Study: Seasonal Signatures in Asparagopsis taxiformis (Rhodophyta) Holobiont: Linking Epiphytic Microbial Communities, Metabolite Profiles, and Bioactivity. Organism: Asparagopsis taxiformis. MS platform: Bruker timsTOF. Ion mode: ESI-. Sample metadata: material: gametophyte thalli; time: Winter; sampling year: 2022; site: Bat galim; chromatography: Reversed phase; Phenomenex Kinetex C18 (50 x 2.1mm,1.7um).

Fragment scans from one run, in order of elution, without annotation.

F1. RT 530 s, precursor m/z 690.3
S, 25-100% at m/z 284.3.
M, 5-25% at m/z 126.9 / 285.3 / 642.6.

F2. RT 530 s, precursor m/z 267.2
S, 25-100% at m/z 267.2.
M, 5-25% at m/z 267.2.

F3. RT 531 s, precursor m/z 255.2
S, 25-100% at m/z 255.2.

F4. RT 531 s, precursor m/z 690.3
S, 25-100% at m/z 126.9 / 284.3.
M, 5-25% at m/z 172.8.

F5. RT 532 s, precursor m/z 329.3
S, 25-100% at m/z 329.3.
M, 5-25% at m/z 311.3 / 313.3.

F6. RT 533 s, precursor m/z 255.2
S, 25-100% at m/z 255.2.
M, 5-25% at m/z 195.9.

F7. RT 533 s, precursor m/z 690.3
S, 25-100% at m/z 284.3.
M, 5-25% at m/z 126.9 / 285.3 / 359.3 / 539.1.

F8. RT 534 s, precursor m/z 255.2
S, 25-100% at m/z 255.2.

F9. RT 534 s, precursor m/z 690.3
S, 25-100% at m/z 284.3.
M, 5-25% at m/z 126.9 / 285.3.

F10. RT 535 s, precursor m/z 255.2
S, 25-100% at m/z 255.2.
W, 0-5% at m/z 237.2.

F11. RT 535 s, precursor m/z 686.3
S, 25-100% at m/z 298.3 / 343.2 / 626.6 / 641.6.

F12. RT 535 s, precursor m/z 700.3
S, 25-100% at m/z 126.9 / 312.3 / 313.3 / 641.6.
M, 5-25% at m/z 158.8 / 456.3.

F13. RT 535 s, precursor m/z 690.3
S, 25-100% at m/z 284.3 / 285.3.
M, 5-25% at m/z 233.0.

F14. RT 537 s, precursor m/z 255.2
S, 25-100% at m/z 255.2.
W, 0-5% at m/z 237.2.

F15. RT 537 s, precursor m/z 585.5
S, 25-100% at m/z 255.2.
M, 5-25% at m/z 256.2.

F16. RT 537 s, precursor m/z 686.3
S, 25-100% at m/z 126.9 / 255.2 / 312.3 / 407.3.

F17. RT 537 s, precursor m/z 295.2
S, 25-100% at m/z 237.1 / 255.2.

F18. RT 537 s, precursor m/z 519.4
S, 25-100% at m/z 473.4.

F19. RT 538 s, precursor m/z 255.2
S, 25-100% at m/z 255.2.
W, 0-5% at m/z 237.2 / 255.3.

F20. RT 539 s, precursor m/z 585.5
S, 25-100% at m/z 255.2.
M, 5-25% at m/z 256.2.

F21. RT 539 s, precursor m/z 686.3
S, 25-100% at m/z 126.9 / 157.7 / 305.0 / 373.9 / 477.3 / 686.5.

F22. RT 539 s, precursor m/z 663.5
S, 25-100% at m/z 255.2 / 407.3.
M, 5-25% at m/z 256.2 / 408.3 / 409.3.
W, 0-5% at m/z 617.5.

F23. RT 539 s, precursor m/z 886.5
S, 25-100% at m/z 255.2.
M, 5-25% at m/z 256.2.

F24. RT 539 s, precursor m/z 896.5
S, 25-100% at m/z 255.2.
M, 5-25% at m/z 256.2.
W, 0-5% at m/z 126.9.

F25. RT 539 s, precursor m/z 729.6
S, 25-100% at m/z 255.2.
M, 5-25% at m/z 126.9 / 256.2.
W, 0-5% at m/z 473.4.

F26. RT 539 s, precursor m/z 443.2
S, 25-100% at m/z 365.2.

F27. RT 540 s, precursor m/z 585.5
S, 25-100% at m/z 255.2.
M, 5-25% at m/z 256.2.

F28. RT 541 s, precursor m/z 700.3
S, 25-100% at m/z 126.9 / 312.3 / 476.3.
M, 5-25% at m/z 255.2 / 265.0 / 313.3 / 456.3 / 496.3 / 516.3.

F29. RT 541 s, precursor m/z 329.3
S, 25-100% at m/z 329.3.
M, 5-25% at m/z 311.3 / 313.3.

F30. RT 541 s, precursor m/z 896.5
S, 25-100% at m/z 255.2.
M, 5-25% at m/z 126.9 / 256.2.

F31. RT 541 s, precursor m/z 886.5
S, 25-100% at m/z 255.2.
M, 5-25% at m/z 256.2.

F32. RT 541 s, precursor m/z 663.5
S, 25-100% at m/z 255.2 / 256.2 / 407.3.
M, 5-25% at m/z 126.9 / 389.2 / 405.3 / 408.3 / 532.4 / 617.5.

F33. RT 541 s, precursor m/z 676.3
S, 25-100% at m/z 255.2.

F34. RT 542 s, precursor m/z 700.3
S, 25-100% at m/z 312.3.
M, 5-25% at m/z 141.0 / 255.2 / 305.0 / 313.3 / 476.3 / 516.3 / 540.2 / 641.6 / 642.6.

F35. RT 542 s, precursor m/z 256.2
S, 25-100% at m/z 256.2.
W, 0-5% at m/z 237.2.

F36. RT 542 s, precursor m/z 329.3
S, 25-100% at m/z 329.3.
M, 5-25% at m/z 313.3.
W, 0-5% at m/z 221.1 / 269.2 / 295.2 / 311.3 / 313.2 / 314.3.

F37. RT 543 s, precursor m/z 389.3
S, 25-100% at m/z 329.3.

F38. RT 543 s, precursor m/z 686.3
S, 25-100% at m/z 126.9 / 305.0 / 312.3 / 641.6.

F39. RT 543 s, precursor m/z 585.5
S, 25-100% at m/z 255.2.
M, 5-25% at m/z 256.2.

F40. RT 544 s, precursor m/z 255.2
S, 25-100% at m/z 255.2.
W, 0-5% at m/z 237.2.

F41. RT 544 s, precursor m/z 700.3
S, 25-100% at m/z 312.3 / 641.6.
M, 5-25% at m/z 126.9 / 313.3 / 426.3 / 476.3 / 496.3 / 497.3 / 540.3 / 642.6.

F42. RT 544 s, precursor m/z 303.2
S, 25-100% at m/z 256.2 / 303.2.
M, 5-25% at m/z 255.2 / 257.2.

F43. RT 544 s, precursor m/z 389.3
S, 25-100% at m/z 329.3.

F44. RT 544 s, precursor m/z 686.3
S, 25-100% at m/z 126.9 / 312.3 / 537.3 / 641.6.

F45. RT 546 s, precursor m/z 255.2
S, 25-100% at m/z 255.2.
W, 0-5% at m/z 237.2.

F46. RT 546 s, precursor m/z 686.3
S, 25-100% at m/z 126.9 / 305.0 / 641.6.

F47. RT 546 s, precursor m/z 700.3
S, 25-100% at m/z 312.3.
M, 5-25% at m/z 126.9 / 216.8 / 305.0 / 313.3 / 456.3 / 476.3 / 516.3 / 540.3 / 641.6.

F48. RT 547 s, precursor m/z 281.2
S, 25-100% at m/z 281.2.
M, 5-25% at m/z 263.2.

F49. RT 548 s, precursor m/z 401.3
S, 25-100% at m/z 401.3.
M, 5-25% at m/z 259.2 / 353.3.

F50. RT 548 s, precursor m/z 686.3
S, 25-100% at m/z 126.9 / 641.6.

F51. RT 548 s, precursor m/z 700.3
S, 25-100% at m/z 312.3.
M, 5-25% at m/z 126.9 / 265.0 / 313.3 / 456.3 / 476.3 / 496.3 / 516.3 / 540.3 / 641.6.

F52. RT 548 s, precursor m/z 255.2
S, 25-100% at m/z 255.2.
M, 5-25% at m/z 256.2.
W, 0-5% at m/z 257.2.

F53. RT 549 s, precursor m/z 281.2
S, 25-100% at m/z 281.2.
W, 0-5% at m/z 263.2 / 281.2.

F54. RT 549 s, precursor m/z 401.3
S, 25-100% at m/z 401.3.
M, 5-25% at m/z 227.2 / 255.2 / 259.2 / 287.2 / 353.3 / 354.3.
W, 0-5% at m/z 228.2 / 260.2.

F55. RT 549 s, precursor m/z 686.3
S, 25-100% at m/z 126.9 / 312.3 / 476.3 / 496.3 / 641.6 / 642.6.

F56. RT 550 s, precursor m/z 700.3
S, 25-100% at m/z 312.3.
M, 5-25% at m/z 126.9 / 255.2 / 305.0 / 313.3 / 476.3 / 496.3 / 516.3 / 641.6 / 642.6.

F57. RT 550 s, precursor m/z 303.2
S, 25-100% at m/z 256.2 / 303.2.
M, 5-25% at m/z 203.1 / 242.2 / 255.2 / 257.2.

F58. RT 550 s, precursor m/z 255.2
S, 25-100% at m/z 255.2.
M, 5-25% at m/z 256.2.
W, 0-5% at m/z 257.2.

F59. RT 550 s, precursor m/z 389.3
S, 25-100% at m/z 329.3.

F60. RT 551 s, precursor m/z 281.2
S, 25-100% at m/z 281.2.
